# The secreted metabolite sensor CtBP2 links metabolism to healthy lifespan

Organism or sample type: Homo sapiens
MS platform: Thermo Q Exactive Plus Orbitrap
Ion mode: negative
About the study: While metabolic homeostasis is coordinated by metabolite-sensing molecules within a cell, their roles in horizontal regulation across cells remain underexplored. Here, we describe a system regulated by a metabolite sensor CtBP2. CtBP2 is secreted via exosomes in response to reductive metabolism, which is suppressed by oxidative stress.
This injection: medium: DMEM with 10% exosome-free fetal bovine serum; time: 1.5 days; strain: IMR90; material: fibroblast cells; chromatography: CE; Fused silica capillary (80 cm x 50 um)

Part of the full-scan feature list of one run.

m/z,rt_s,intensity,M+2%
112.004,294,5.1e4,-
317.015,294,5.0e4,-
351.020,294,5.0e4,-
95.014,294,5.0e4,-
178.036,294,4.9e4,-
333.010,294,4.8e4,-
239.041,294,4.6e4,-
325.041,294,4.6e4,-
363.020,294,4.0e4,-
301.020,294,4.0e4,-
287.004,294,3.7e4,-
389.036,294,3.5e4,-
262.020,294,3.3e4,-
223.025,294,3.1e4,-
379.015,294,3.0e4,-
93.035,294,2.8e4,-
211.082,295,3.1e5,-
255.072,295,2.6e5,-
271.103,295,1.6e5,-
325.077,295,9.0e4,-
371.083,295,6.5e4,-
417.125,295,5.0e4,-
331.124,295,4.7e4,-
401.093,295,4.2e4,-
355.052,295,3.3e4,-
298.078,295,2.4e4,-
282.083,295,2.1e4,-
287.098,295,2.2e5,-
269.088,295,1.9e5,-
273.082,295,1.8e5,-
343.088,295,8.9e4,-
284.098,295,7.8e4,-
337.005,295,2.3e4,-
224.077,296,3.1e5,-
134.993,296,2.2e5,-
296.135,296,2.1e5,-
177.004,296,1.6e5,-
179.020,296,1.5e5,-
545.229,296,1.5e5,-
207.014,296,1.5e5,-
